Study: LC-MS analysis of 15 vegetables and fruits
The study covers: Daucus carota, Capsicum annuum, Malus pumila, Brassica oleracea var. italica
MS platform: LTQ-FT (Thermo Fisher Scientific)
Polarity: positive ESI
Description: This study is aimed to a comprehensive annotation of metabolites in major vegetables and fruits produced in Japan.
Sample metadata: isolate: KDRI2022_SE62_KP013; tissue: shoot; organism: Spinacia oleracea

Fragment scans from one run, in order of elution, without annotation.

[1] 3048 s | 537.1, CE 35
361.1 / 676; 362.1 / 999

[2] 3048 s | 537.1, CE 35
361.1 / 596; 362.1 / 922; 363.1 / 999

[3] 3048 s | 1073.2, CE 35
558.3 / 470; 617.4 / 231; 760.5 / 212; 763.3 / 751; 781.2 / 376; 833.1 / 493; 853.2 / 630; 893.8 / 627; 897.3 / 999; 911.5 / 279; 1041.4 / 566; 1073.1 / 796

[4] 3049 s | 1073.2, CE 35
500.0 / 420; 507.4 / 371; 538.0 / 192; 556.0 / 546; 606.1 / 236; 625.2 / 218; 649.4 / 275; 713.2 / 210; 717.1 / 739; 736.4 / 764; 863.3 / 281; 879.4 / 253; 897.5 / 451; 898.7 / 289; 943.1 / 461; 952.8 / 691; 1049.7 / 608; 1055.3 / 999

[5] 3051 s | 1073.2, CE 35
330.4 / 538; 531.3 / 771; 737.2 / 570; 819.6 / 283; 835.4 / 283; 877.6 / 410; 897.6 / 265; 973.6 / 355; 1011.5 / 229; 1027.5 / 211; 1028.9 / 157; 1055.6 / 999; 1073.5 / 570

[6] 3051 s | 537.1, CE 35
361.1 / 522; 362.2 / 661; 363.1 / 999

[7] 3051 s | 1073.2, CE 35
356.1 / 144; 422.3 / 255; 652.2 / 180; 719.6 / 173; 730.2 / 217; 763.2 / 152; 818.0 / 207; 879.8 / 145; 882.5 / 571; 893.8 / 234; 912.2 / 999; 927.1 / 219; 953.9 / 226; 985.9 / 724; 1040.7 / 391; 1042.4 / 580; 1055.3 / 162; 1056.4 / 841

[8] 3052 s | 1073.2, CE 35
508.4 / 120; 534.4 / 93; 574.5 / 999; 575.6 / 224; 586.3 / 216; 698.0 / 373; 727.3 / 389; 736.3 / 337; 781.5 / 111; 795.5 / 163; 912.1 / 172; 913.8 / 87; 931.0 / 154; 956.7 / 119; 984.1 / 285; 1042.5 / 816; 1043.5 / 215; 1045.8 / 243

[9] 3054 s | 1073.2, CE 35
436.3 / 397; 446.1 / 965; 473.3 / 297; 715.5 / 601; 728.7 / 758; 736.5 / 334; 737.3 / 215; 814.4 / 448; 865.1 / 398; 897.3 / 296; 898.6 / 686; 924.5 / 999; 996.2 / 856; 1009.3 / 463; 1038.4 / 297; 1042.5 / 529; 1055.1 / 956; 1056.2 / 584

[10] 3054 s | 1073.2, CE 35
339.3 / 365; 479.3 / 384; 557.5 / 290; 575.1 / 371; 638.5 / 263; 639.6 / 198; 678.5 / 358; 697.3 / 471; 736.1 / 307; 898.5 / 852; 899.2 / 344; 912.8 / 699; 913.6 / 302; 927.3 / 284; 935.8 / 484; 940.9 / 814; 1014.6 / 999; 1039.6 / 297

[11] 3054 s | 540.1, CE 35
361.1 / 384; 362.1 / 733; 363.1 / 999; 364.1 / 758

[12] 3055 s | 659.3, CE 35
303.1 / 40; 506.1 / 40; 627.2 / 999
